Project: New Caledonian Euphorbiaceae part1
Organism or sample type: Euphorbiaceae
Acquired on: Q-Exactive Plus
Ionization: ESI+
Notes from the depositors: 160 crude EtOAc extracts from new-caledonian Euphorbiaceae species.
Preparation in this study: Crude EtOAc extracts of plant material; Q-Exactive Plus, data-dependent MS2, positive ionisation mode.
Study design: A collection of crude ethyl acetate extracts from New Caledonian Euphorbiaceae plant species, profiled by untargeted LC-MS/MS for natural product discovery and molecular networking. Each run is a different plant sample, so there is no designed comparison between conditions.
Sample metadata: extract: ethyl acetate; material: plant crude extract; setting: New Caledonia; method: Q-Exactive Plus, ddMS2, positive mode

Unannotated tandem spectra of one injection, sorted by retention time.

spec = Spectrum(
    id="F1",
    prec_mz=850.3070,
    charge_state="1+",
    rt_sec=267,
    masses=np.array([105.0337,124.0393,196.0602,197.0639,300.0862]),
    heights=np.array([11,10,100,4,16])
)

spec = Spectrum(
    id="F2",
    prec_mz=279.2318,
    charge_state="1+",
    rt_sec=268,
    masses=np.array([69.0704,71.0497,81.0703,93.0702,95.0858,107.0856,109.1013,119.0855,121.1012,133.1013,135.1167,147.1168,149.0231,175.1479]),
    heights=np.array([18,27,53,43,65,43,35,50,73,27,75,18,30,100])
)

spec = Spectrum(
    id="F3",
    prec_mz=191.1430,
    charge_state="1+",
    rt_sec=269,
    masses=np.array([71.0497,85.0652,105.0701,107.0858,109.1014,121.1013,123.0806,131.0855,133.1012,135.0803,147.1166,149.1324,173.1324,191.1428]),
    heights=np.array([40,26,29,90,76,94,26,58,56,34,38,26,71,100])
)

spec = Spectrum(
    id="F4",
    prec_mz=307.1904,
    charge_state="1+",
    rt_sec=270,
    masses=np.array([55.0549,57.0340,67.0547,69.0704,79.0548,81.0704,83.0495,91.0545,93.0702,95.0855,105.0702,111.0442,135.0806,137.0958]),
    heights=np.array([14,21,16,12,16,20,69,12,24,18,13,100,13,14])
)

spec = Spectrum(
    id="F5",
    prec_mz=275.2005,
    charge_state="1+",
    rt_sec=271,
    masses=np.array([67.0548,81.0703,91.0546,93.0702,95.0858,105.0701,107.0857,119.0856,131.0854,133.1011,145.1010,147.1167,159.1165,275.2003]),
    heights=np.array([26,41,42,34,33,76,32,84,30,98,33,73,29,100])
)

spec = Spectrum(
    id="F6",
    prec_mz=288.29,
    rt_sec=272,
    masses=np.array([57.0705,70.0657,71.0861,79.0545,81.0703,85.1016,88.0761,106.0865,109.0648,131.0853,173.1325,195.0920,271.1692,288.2894]),
    heights=np.array([16,7,12,5,9,6,33,71,5,7,11,4,5,100])
)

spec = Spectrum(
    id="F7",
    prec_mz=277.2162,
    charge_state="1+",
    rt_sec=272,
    masses=np.array([67.0548,69.0704,79.0547,81.0703,93.0702,95.0858,105.0701,107.0857,109.1013,121.1012,133.1011,135.1167,149.1324,277.2156]),
    heights=np.array([36,25,50,61,100,54,25,71,29,72,33,65,37,26])
)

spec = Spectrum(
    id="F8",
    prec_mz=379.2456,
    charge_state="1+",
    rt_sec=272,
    masses=np.array([70.9633,105.0700,135.1194,145.1016,299.1649,379.2457]),
    heights=np.array([2,2,2,3,2,100])
)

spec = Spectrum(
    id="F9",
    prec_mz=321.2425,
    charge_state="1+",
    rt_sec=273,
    masses=np.array([67.0549,81.0703,83.0860,93.0702,95.0858,97.0650,105.0702,107.0858,109.0648,119.0856,121.1011,133.1011,149.0960,275.2006]),
    heights=np.array([57,100,63,54,56,41,51,73,45,59,56,49,41,66])
)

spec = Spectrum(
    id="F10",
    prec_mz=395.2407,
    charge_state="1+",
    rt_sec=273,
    masses=np.array([57.0705,96.0810,98.0967,182.1538,195.0990,311.1167,312.1206,335.2186,395.2395]),
    heights=np.array([3,3,100,17,9,49,6,11,19])
)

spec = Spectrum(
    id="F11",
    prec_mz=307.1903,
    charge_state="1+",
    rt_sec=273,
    masses=np.array([57.0706,79.0546,81.0702,85.0652,95.0858,105.0701,107.0859,123.0805,135.0805,137.0959,151.0751,161.0958,165.0911,189.0914]),
    heights=np.array([83,31,43,89,31,52,25,100,25,46,29,32,23,28])
)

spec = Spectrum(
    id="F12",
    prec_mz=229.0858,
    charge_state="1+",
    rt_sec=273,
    masses=np.array([109.1013,141.0698,145.0646,153.0697,155.0853,159.0804,165.0697,168.0567,169.0646,170.0682,183.0803,184.0836,187.0751,188.0784]),
    heights=np.array([2,3,3,7,23,2,12,7,72,7,100,10,29,2])
)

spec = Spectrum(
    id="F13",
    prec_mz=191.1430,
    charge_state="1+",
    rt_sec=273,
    masses=np.array([71.0497,93.0702,105.0701,107.0857,109.1013,121.1012,123.0805,131.0854,133.1011,135.0803,147.1166,149.1323,173.1323,191.1428]),
    heights=np.array([50,25,37,99,84,87,26,63,81,37,38,34,85,100])
)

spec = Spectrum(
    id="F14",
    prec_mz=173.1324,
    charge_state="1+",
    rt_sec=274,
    masses=np.array([67.0545,81.0703,90.9480,105.0701,117.0701,119.0854,131.0854,132.0889,143.0852,144.0934,145.1010,149.9405,158.1088,173.1323]),
    heights=np.array([2,2,2,4,2,5,55,3,2,2,17,2,16,100])
)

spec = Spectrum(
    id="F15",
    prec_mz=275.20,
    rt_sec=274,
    masses=np.array([67.0548,79.0547,81.0703,91.0546,93.0702,95.0858,105.0701,107.0857,119.0856,133.1011,135.1167,145.1009,147.1167,275.2003]),
    heights=np.array([28,28,44,41,37,31,82,37,73,100,26,32,62,83])
)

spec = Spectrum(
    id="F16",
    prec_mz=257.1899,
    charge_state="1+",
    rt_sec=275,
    masses=np.array([119.0856,121.1012,131.0852,135.0803,143.0853,145.1011,157.1012,159.1166,171.1165,173.1322,197.0962,199.1481,239.1792,257.1897]),
    heights=np.array([18,100,24,20,21,41,21,23,21,20,20,41,19,57])
)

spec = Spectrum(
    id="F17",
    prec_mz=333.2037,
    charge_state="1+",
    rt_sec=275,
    masses=np.array([81.0703,93.0702,107.0859,109.1014,217.1191,315.1867,333.2034]),
    heights=np.array([8,6,5,19,8,5,100])
)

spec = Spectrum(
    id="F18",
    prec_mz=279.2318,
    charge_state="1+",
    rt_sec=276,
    masses=np.array([67.0548,69.0704,81.0703,93.0702,95.0858,105.0701,107.0857,109.1012,111.1170,121.1012,135.1167,139.1115,147.1167,149.0233]),
    heights=np.array([13,100,34,32,52,14,47,20,24,60,20,16,14,26])
)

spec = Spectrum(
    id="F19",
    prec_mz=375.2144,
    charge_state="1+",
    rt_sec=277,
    masses=np.array([63.9751,63.9789,71.0721,119.0856,203.1059,245.0979,345.0598,360.0823,368.8787,375.2139]),
    heights=np.array([13,18,2,3,2,2,11,10,2,100])
)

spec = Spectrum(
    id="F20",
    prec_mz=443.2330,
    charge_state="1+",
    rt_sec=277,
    masses=np.array([415.2011,416.2045,443.2325]),
    heights=np.array([87,15,100])
)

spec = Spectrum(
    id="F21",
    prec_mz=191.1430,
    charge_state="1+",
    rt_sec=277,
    masses=np.array([71.0497,95.0858,105.0699,107.0857,109.1013,121.1013,123.0804,131.0854,133.1011,135.0803,147.1164,149.1322,173.1323,191.1429]),
    heights=np.array([16,14,10,33,23,32,17,22,22,100,11,10,30,47])
)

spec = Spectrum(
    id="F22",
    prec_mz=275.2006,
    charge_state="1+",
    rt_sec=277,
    masses=np.array([81.0704,91.0546,93.0703,95.0858,105.0701,107.0858,119.0856,131.0854,133.1011,145.1010,147.1167,159.1168,161.1323,275.2004]),
    heights=np.array([38,43,29,31,87,31,81,28,100,30,76,29,26,90])
)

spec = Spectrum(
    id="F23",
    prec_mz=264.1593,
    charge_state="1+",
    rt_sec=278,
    masses=np.array([57.0706,81.0703,93.0339,93.0702,95.0495,95.0859,111.0443,123.0441,124.0479,149.0232,166.0498,167.0535,264.1591]),
    heights=np.array([18,3,4,3,22,2,12,96,4,24,100,4,14])
)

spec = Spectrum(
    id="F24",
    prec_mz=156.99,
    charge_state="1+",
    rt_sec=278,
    masses=np.array([53.9398,72.9376,74.9380,78.9975,92.9484,97.0079,106.9922,110.0714,113.9639,115.9642,125.0026,126.9556,133.9503,133.9745]),
    heights=np.array([2,3,31,5,10,11,29,3,3,100,39,3,2,19])
)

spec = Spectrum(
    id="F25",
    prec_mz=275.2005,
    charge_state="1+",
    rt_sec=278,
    masses=np.array([67.0548,81.0703,91.0546,93.0702,95.0859,105.0701,107.0857,119.0856,131.0854,133.1011,145.1010,147.1167,159.1166,275.2002]),
    heights=np.array([32,42,47,40,35,86,35,83,29,100,33,77,30,78])
)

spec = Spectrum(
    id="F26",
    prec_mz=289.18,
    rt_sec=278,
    masses=np.array([85.0652,91.0545,93.0701,105.0702,117.0698,119.0858,131.0854,133.1008,135.0438,135.0805,143.0853,149.0594,173.1326,289.1794]),
    heights=np.array([6,6,6,6,8,7,8,7,9,7,8,35,20,100])
)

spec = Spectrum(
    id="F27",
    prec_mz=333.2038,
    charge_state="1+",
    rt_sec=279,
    masses=np.array([56.0061,101.1102,124.9348,170.1700,333.2034]),
    heights=np.array([3,4,4,4,100])
)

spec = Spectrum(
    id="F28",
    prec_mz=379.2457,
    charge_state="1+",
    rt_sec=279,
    masses=np.array([77.0277,83.0494,93.0700,107.0858,131.0486,133.1010,175.0284,305.2117,372.3113,379.2444]),
    heights=np.array([2,2,2,4,2,3,2,2,2,100])
)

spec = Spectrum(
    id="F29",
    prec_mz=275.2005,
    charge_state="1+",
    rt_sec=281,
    masses=np.array([67.0548,81.0704,91.0546,93.0703,95.0859,105.0702,107.0858,119.0857,131.0854,133.1012,145.1011,147.1167,159.1167,275.2004]),
    heights=np.array([28,49,48,36,33,77,34,86,32,100,34,80,30,94])
)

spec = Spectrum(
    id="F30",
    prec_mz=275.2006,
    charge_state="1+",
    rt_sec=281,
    masses=np.array([67.0548,79.0547,81.0703,91.0546,93.0702,95.0859,105.0701,107.0857,119.0856,121.1012,133.1012,147.1167,159.1167,275.2003]),
    heights=np.array([34,32,53,53,51,41,81,42,76,33,100,66,30,64])
)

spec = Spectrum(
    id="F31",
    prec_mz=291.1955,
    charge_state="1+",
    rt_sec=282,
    masses=np.array([79.0548,81.0703,91.0546,93.0703,101.0236,105.0701,107.0857,111.0442,119.0857,121.1013,131.0856,133.1011,175.1480,213.1635]),
    heights=np.array([27,24,33,41,33,38,26,25,69,23,22,53,100,28])
)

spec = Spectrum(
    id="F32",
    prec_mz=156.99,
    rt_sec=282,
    masses=np.array([53.9398,72.9377,74.9381,78.9975,92.9485,97.0079,106.9922,110.0715,113.9639,114.9656,115.9642,125.0026,126.9555,133.9747]),
    heights=np.array([3,3,31,5,11,12,33,3,2,3,100,41,4,21])
)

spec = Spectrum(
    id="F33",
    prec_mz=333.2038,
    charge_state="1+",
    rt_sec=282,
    masses=np.array([67.0546,81.0701,91.0546,99.0801,111.0810,133.1011,235.1311,270.8760,333.2042]),
    heights=np.array([8,6,7,6,6,8,13,6,100])
)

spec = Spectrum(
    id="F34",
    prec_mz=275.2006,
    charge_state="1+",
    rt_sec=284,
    masses=np.array([67.0547,81.0703,91.0545,93.0702,95.0858,105.0701,107.0857,119.0856,131.0854,133.1010,145.1010,147.1166,159.1166,275.2001]),
    heights=np.array([26,41,41,39,28,78,32,74,25,100,32,65,26,75])
)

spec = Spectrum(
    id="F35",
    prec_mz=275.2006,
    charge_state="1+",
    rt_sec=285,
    masses=np.array([67.0548,79.0548,81.0703,91.0546,93.0702,95.0859,105.0701,107.0858,119.0856,121.1012,133.1011,147.1167,159.1168,275.2004]),
    heights=np.array([34,32,45,50,48,37,81,39,83,30,100,64,27,59])
)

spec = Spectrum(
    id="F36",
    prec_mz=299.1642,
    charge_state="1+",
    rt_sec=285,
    masses=np.array([83.0858,173.0963,182.0727,183.0807,185.0960,197.0959,198.1017,209.0962,211.1116,212.1173,215.1073,227.1068,253.1585,299.1633]),
    heights=np.array([4,4,5,13,4,45,8,15,100,14,6,10,7,6])
)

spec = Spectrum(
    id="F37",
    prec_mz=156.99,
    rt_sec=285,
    masses=np.array([53.9398,72.9377,74.9380,78.9974,92.9484,97.0078,106.9921,110.0715,113.9639,115.9641,116.9716,125.0025,126.9556,133.9745]),
    heights=np.array([2,3,30,5,10,11,28,3,2,100,2,38,3,21])
)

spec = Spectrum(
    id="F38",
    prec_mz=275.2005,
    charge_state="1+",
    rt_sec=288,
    masses=np.array([67.0548,79.0546,81.0703,91.0546,93.0702,95.0859,105.0701,107.0858,119.0856,133.1011,145.1010,147.1167,159.1166,275.2003]),
    heights=np.array([27,25,47,51,32,32,79,35,83,100,31,70,27,88])
)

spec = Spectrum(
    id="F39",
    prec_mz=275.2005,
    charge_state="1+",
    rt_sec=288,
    masses=np.array([67.0548,79.0546,81.0703,91.0545,93.0702,95.0858,105.0701,107.0857,119.0856,121.1012,133.1011,145.1011,147.1166,275.2001]),
    heights=np.array([37,37,56,51,45,44,94,45,84,33,100,35,74,64])
)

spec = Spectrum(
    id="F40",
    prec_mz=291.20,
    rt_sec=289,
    masses=np.array([57.0705,67.0548,79.0546,81.0703,85.0652,91.0546,93.0702,105.0702,107.0857,119.0855,131.0855,135.0804,145.1011,175.1480]),
    heights=np.array([90,79,62,88,82,63,94,77,78,100,65,83,66,77])
)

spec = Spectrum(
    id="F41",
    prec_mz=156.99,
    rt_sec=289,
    masses=np.array([53.9398,72.9377,74.9381,78.9975,92.9485,97.0079,106.9922,110.0714,115.9642,116.9726,125.0026,126.9552,133.9746,142.0775]),
    heights=np.array([2,3,29,5,10,11,26,3,100,2,36,2,19,3])
)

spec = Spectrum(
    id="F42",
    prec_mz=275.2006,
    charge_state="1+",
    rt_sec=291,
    masses=np.array([69.0705,81.0704,91.0546,93.0703,95.0860,105.0702,107.0858,119.0857,131.0855,133.1013,145.1012,147.1168,159.1169,275.2006]),
    heights=np.array([22,39,43,33,26,77,28,72,23,100,30,71,26,82])
)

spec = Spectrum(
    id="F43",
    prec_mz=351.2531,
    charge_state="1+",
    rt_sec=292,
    masses=np.array([67.0549,81.0704,93.0702,95.0858,105.0699,107.0857,119.0858,121.1012,133.1013,135.1168,147.1167,159.1167,161.1324,259.2057]),
    heights=np.array([51,76,85,53,51,64,70,66,82,79,83,54,58,100])
)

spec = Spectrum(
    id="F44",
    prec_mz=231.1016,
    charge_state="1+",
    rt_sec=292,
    masses=np.array([143.0855,147.0801,157.1012,159.0804,167.0857,170.0725,171.0803,172.0841,185.0960,186.0994,189.0910,213.0907,226.9540,231.1017]),
    heights=np.array([4,3,10,3,5,17,100,9,83,9,27,6,4,12])
)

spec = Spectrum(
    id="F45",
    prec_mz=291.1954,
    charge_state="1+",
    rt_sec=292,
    masses=np.array([57.0705,64.0405,79.0549,81.0704,85.0653,91.0545,93.0702,105.0702,107.0858,119.0857,131.0855,135.0805,175.1481,291.1949]),
    heights=np.array([54,49,44,80,48,43,63,65,55,86,43,58,61,100])
)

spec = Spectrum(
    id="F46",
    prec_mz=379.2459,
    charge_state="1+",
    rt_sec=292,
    masses=np.array([79.0548,81.0702,95.0862,105.0699,107.0859,109.1016,116.8434,119.0855,121.1011,135.0804,155.8002,165.0359,219.1839,379.2451]),
    heights=np.array([6,6,14,7,9,5,4,7,7,6,4,5,4,100])
)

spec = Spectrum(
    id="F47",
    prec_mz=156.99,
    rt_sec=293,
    masses=np.array([53.9398,74.9380,78.9975,92.9484,97.0079,106.9922,110.0714,113.9640,115.9642,116.9730,125.0025,126.9555,133.9746]),
    heights=np.array([2,30,5,11,10,25,3,2,100,2,34,4,19])
)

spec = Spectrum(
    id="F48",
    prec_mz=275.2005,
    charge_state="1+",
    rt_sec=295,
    masses=np.array([67.0549,81.0703,91.0546,93.0702,95.0858,105.0701,107.0858,119.0856,133.1011,135.1167,145.1011,147.1166,161.1322,275.2004]),
    heights=np.array([28,45,40,39,35,87,30,74,100,30,33,66,32,83])
)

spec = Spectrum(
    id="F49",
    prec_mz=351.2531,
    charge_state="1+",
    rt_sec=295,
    masses=np.array([67.0550,79.0549,81.0705,93.0704,95.0861,105.0704,107.0860,119.0859,121.1015,133.1015,135.1171,147.1171,161.1328,259.2061]),
    heights=np.array([37,44,54,74,42,50,64,65,52,78,63,78,53,100])
)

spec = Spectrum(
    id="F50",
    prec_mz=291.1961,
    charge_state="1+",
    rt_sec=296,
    masses=np.array([57.0343,67.0550,79.0549,81.0705,93.0705,105.0703,107.0861,109.0652,119.0859,131.0861,135.0807,145.1015,147.0804,291.1957]),
    heights=np.array([47,59,63,100,59,49,58,50,69,56,85,60,49,56])
)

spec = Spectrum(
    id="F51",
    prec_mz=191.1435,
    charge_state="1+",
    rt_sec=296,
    masses=np.array([71.0498,95.0862,105.0703,107.0860,109.1016,121.1016,123.0807,131.0859,133.1015,135.0806,147.1167,149.1329,173.1327,191.1434]),
    heights=np.array([29,22,34,72,53,71,28,61,100,32,36,27,62,86])
)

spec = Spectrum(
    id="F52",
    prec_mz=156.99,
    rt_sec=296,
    masses=np.array([72.9378,74.9382,78.9976,92.9486,97.0081,106.9924,110.0718,113.9640,115.9645,116.9733,125.0028,126.9558,133.9749]),
    heights=np.array([3,32,5,9,10,24,3,2,100,2,32,2,21])
)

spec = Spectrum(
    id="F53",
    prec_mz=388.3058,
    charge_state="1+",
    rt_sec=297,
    masses=np.array([72.0449,74.0605,81.0703,84.0450,90.0552,93.0701,95.0860,102.0552,114.0551,132.0654,292.2631,310.2736,352.2841,388.3007]),
    heights=np.array([57,28,7,12,9,7,6,20,9,100,6,6,5,4])
)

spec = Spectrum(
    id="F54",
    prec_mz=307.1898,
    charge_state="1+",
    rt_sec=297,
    masses=np.array([67.0548,79.0546,81.0701,91.0544,93.0704,95.0857,101.0237,107.0491,107.0859,111.0807,119.0856,121.0647,133.1011,139.0752]),
    heights=np.array([14,15,17,17,51,17,33,31,20,27,18,22,21,100])
)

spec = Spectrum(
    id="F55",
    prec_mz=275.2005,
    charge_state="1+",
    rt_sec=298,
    masses=np.array([67.0550,81.0705,91.0548,93.0704,95.0860,105.0703,107.0861,119.0859,131.0859,133.1015,145.1013,147.1170,159.1169,275.2010]),
    heights=np.array([27,59,51,49,29,95,37,84,27,100,39,74,26,97])
)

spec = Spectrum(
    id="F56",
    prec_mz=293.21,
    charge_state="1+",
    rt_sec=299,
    masses=np.array([57.0708,67.0550,79.0548,81.0706,85.0655,93.0705,95.0861,105.0706,107.0862,109.0653,109.1019,119.0861,131.0860,133.1017]),
    heights=np.array([100,52,40,81,86,58,49,32,43,33,38,43,33,42])
)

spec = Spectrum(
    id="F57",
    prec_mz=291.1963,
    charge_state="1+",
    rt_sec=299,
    masses=np.array([57.0344,67.0551,79.0550,81.0706,91.0549,93.0705,105.0705,107.0860,109.0654,119.0861,131.0860,135.0809,145.1017,147.0809]),
    heights=np.array([45,37,39,54,29,41,32,43,74,48,41,100,37,36])
)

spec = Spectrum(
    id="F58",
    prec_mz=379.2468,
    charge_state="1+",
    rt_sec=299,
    masses=np.array([57.0515,80.9333,95.0861,107.0861,109.1019,133.1021,135.1183,167.0686,335.1684,335.4072,379.2471]),
    heights=np.array([1,1,1,1,1,1,1,1,1,1,100])
)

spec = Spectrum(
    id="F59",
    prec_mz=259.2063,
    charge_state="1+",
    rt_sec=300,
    masses=np.array([81.0706,91.0548,95.0861,105.0704,119.0860,131.0856,133.1015,145.1015,147.1171,159.1171,161.1329,173.1327,201.1640,259.2064]),
    heights=np.array([49,40,44,86,96,38,84,55,84,58,45,36,40,100])
)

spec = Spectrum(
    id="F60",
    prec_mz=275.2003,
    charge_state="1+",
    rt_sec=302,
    masses=np.array([67.0547,81.0702,91.0545,93.0701,95.0857,105.0700,107.0856,119.0855,133.1010,145.1009,147.1165,159.1164,161.1322,275.1998]),
    heights=np.array([31,40,46,39,32,86,31,78,100,33,78,26,32,89])
)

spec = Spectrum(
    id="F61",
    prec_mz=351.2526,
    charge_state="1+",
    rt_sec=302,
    masses=np.array([67.0547,81.0703,93.0702,95.0858,105.0701,107.0857,119.0855,121.1011,133.1010,135.1167,147.1166,149.1322,161.1324,259.2056]),
    heights=np.array([53,71,90,64,61,76,79,69,98,75,100,44,62,99])
)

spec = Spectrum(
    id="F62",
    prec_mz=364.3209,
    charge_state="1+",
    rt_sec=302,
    masses=np.array([57.0705,70.0656,88.0761,91.0545,92.0579,102.0916,118.0864,242.2473,254.2478,256.2630,257.2664,272.2579,273.2613,364.3203]),
    heights=np.array([2,2,7,100,2,4,6,12,2,54,6,35,3,28])
)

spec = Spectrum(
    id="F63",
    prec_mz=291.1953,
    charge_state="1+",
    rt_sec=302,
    masses=np.array([55.0549,67.0547,79.0546,81.0703,91.0545,93.0701,107.0494,107.0856,119.0855,131.0852,135.0802,145.1009,147.0801,291.1951]),
    heights=np.array([27,32,41,61,30,42,28,36,74,29,31,36,55,100])
)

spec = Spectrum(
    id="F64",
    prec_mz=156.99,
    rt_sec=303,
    masses=np.array([74.9380,78.9975,92.9484,97.0079,106.9921,110.0713,113.9637,114.9654,115.9641,116.9728,125.0025,126.9554,133.9745]),
    heights=np.array([32,4,10,9,21,3,2,2,100,3,29,2,20])
)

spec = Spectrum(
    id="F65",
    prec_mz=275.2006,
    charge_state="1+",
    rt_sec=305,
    masses=np.array([69.0705,81.0703,91.0545,93.0702,95.0858,105.0701,107.0857,119.0856,133.1011,145.1011,147.1167,159.1165,161.1323,275.2003]),
    heights=np.array([24,30,43,31,24,80,30,79,100,27,72,23,25,82])
)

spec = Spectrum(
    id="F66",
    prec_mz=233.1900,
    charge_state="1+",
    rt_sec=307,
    masses=np.array([57.0705,64.0288,217.1585,218.1616,233.1898]),
    heights=np.array([4,2,14,1,100])
)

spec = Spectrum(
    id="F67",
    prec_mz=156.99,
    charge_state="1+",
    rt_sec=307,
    masses=np.array([74.9380,78.9974,92.9484,97.0079,106.9921,110.0715,115.9642,116.9717,125.0025,133.9745]),
    heights=np.array([31,3,10,8,20,2,100,2,26,21])
)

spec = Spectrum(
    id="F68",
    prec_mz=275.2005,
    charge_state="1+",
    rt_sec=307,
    masses=np.array([67.0548,79.0547,81.0704,91.0546,93.0703,95.0858,105.0701,107.0857,119.0857,121.1013,133.1012,135.1168,147.1168,275.2005]),
    heights=np.array([50,47,67,52,91,52,88,71,75,54,100,46,79,85])
)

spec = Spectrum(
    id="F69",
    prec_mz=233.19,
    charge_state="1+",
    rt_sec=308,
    masses=np.array([57.0705,93.0703,107.0858,121.1013,161.0960,177.1274,217.1586,218.1619,233.1899]),
    heights=np.array([6,1,1,1,1,1,17,5,100])
)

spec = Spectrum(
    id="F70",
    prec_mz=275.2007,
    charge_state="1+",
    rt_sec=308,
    masses=np.array([67.0548,79.0547,81.0703,91.0546,93.0702,95.0858,105.0701,107.0857,119.0856,121.1011,133.1011,145.1011,147.1166,275.2003]),
    heights=np.array([31,25,40,37,46,36,76,42,61,25,84,31,67,100])
)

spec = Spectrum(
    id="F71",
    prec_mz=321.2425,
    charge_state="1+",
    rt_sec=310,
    masses=np.array([67.0548,79.0548,81.0703,93.0702,95.0858,105.0702,107.0858,109.1014,119.0858,121.1013,123.0805,133.1012,147.1168,275.2004]),
    heights=np.array([50,38,100,62,69,57,70,39,44,58,41,51,42,53])
)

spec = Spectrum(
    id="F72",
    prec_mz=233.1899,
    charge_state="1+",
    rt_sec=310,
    masses=np.array([57.0705,91.0545,93.0701,95.0857,105.0699,107.0855,119.0854,131.0852,145.1014,175.1114,217.1586,218.1621,233.1897]),
    heights=np.array([4,1,1,1,1,1,1,1,1,1,14,1,100])
)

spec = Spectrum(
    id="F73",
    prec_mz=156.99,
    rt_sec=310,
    masses=np.array([74.9381,78.9975,92.9485,97.0079,106.9922,110.0715,115.9642,116.9724,125.0026,133.9746]),
    heights=np.array([31,4,10,8,20,2,100,3,27,19])
)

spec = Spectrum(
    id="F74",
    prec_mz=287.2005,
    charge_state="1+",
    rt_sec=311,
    masses=np.array([81.0701,95.0858,109.1014,123.1171,133.1011,147.0803,148.0838,149.0960,163.1124,173.0960,199.1119,235.8954,240.8738,287.2002]),
    heights=np.array([4,9,10,2,8,100,6,55,4,9,3,7,4,52])
)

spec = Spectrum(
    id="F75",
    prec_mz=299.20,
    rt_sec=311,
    masses=np.array([111.0806,123.1168,135.0803,163.0753,173.0959,185.0960,187.1119,188.1195,197.0959,211.1119,213.1276,214.1350,267.1740,299.2003]),
    heights=np.array([16,29,20,100,28,17,22,19,53,25,64,18,72,51])
)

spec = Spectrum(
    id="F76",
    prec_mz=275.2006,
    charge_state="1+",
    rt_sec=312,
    masses=np.array([67.0548,79.0547,81.0703,91.0546,93.0703,95.0859,105.0702,107.0858,119.0856,133.1012,135.1168,145.1012,147.1167,275.2004]),
    heights=np.array([37,41,49,48,61,39,78,56,79,100,60,37,85,92])
)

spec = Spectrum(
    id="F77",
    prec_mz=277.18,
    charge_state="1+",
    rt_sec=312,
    masses=np.array([67.0549,69.0704,79.0547,81.0703,93.0703,95.0859,107.0858,111.0443,119.0857,121.1013,135.1168,137.0597,147.1168,149.1325]),
    heights=np.array([11,7,13,21,24,13,18,10,7,17,21,100,7,8])
)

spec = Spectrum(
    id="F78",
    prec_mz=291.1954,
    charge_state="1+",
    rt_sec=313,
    masses=np.array([67.0548,71.0497,79.0547,81.0704,91.0546,93.0702,95.0859,105.0701,107.0858,119.0856,121.1015,131.0856,133.1013,175.1483]),
    heights=np.array([41,100,41,80,54,78,48,53,49,65,47,39,54,63])
)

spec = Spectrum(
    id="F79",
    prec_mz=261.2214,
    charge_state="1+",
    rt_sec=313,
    masses=np.array([67.0548,79.0547,81.0703,93.0702,95.0859,107.0858,109.1014,121.1013,135.1168,149.1324,161.1323,163.1479,243.2105,261.2211]),
    heights=np.array([48,57,77,100,63,95,35,98,81,65,30,52,60,68])
)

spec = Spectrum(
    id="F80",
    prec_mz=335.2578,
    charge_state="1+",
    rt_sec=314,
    masses=np.array([57.0342,67.0548,79.0546,81.0703,93.0702,95.0858,107.0857,109.1013,121.1011,123.1169,135.1168,149.1324,261.2211,335.2583]),
    heights=np.array([29,64,21,100,45,96,33,56,45,21,52,29,28,27])
)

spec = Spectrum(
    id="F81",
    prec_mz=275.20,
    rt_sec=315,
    masses=np.array([67.0548,79.0547,81.0703,91.0546,93.0702,95.0859,105.0701,107.0858,119.0855,133.1012,135.1168,145.1010,147.1167,275.2004]),
    heights=np.array([36,33,45,44,58,36,89,44,80,100,50,35,87,89])
)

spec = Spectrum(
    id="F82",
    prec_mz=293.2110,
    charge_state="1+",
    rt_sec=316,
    masses=np.array([57.0706,67.0549,69.0705,79.0547,81.0703,93.0702,95.0495,95.0858,105.0701,107.0858,119.0856,123.0805,133.1009,137.0961]),
    heights=np.array([31,66,41,42,85,45,38,52,59,51,42,100,34,55])
)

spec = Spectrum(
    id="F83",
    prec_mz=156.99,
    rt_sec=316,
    masses=np.array([74.9381,78.9976,92.9485,97.0079,106.9922,110.0715,115.9643,116.9728,125.0026,133.9746]),
    heights=np.array([32,3,10,7,18,2,100,2,23,19])
)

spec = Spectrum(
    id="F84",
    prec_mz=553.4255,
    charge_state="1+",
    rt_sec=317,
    masses=np.array([67.0548,81.0704,93.0703,95.0859,107.0858,109.1014,119.0857,121.1013,133.1011,145.1011,157.1010,159.1167,171.1168,185.1325]),
    heights=np.array([55,71,48,100,44,47,51,42,50,56,54,51,54,49])
)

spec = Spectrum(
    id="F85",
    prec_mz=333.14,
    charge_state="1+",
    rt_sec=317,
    masses=np.array([131.0003,140.9844,155.0005,157.0156,167.0003,169.0159,174.9901,177.0208,185.0108,189.0056,199.0265,203.0209,215.0208,315.1630]),
    heights=np.array([37,24,22,24,22,32,78,28,42,100,34,28,22,87])
)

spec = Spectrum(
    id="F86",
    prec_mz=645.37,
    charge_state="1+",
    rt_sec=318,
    masses=np.array([174.9901,185.0103,189.0055,199.0262,201.0054,203.0212,205.0522,211.0263,215.0205,237.0416,263.0570,277.0729,332.1387,333.1353]),
    heights=np.array([46,41,100,35,17,38,21,18,22,19,18,22,19,53])
)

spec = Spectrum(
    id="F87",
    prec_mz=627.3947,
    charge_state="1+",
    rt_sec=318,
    masses=np.array([174.9903,189.0053,199.0261,241.1109,315.1628,316.1666,333.1735,334.1770,351.1842,356.1897]),
    heights=np.array([3,4,2,3,74,6,100,10,18,3])
)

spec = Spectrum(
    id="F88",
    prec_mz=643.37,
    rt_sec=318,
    masses=np.array([93.0703,243.0685,255.0685,257.0844,281.0992,283.1149,289.0874,327.1041,328.1248,329.1196,330.1402,331.1354,332.1376,349.1462]),
    heights=np.array([4,5,5,4,11,6,3,4,3,69,18,100,10,7])
)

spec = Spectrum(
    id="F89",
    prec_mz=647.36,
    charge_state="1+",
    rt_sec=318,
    masses=np.array([174.9898,176.9853,185.0106,187.0056,189.0053,191.0008,201.0217,203.0211,205.0160,217.0165,239.0377,265.0529,279.0694,335.1309]),
    heights=np.array([32,52,23,56,51,100,41,21,40,23,21,21,23,45])
)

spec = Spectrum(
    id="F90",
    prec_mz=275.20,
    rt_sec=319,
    masses=np.array([79.0547,81.0704,91.0547,93.0703,95.0860,105.0702,107.0858,119.0857,131.0856,133.1012,135.1170,145.1010,147.1168,275.2007]),
    heights=np.array([32,51,49,40,30,90,33,83,29,100,28,31,82,94])
)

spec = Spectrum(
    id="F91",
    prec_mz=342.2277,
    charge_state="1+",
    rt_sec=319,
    masses=np.array([55.0550,57.0707,67.0548,79.0547,81.0704,83.0497,93.0702,95.0860,105.0700,107.0858,119.0856,125.0963,133.1010,175.1482]),
    heights=np.array([20,21,27,40,28,62,15,21,16,33,20,100,16,17])
)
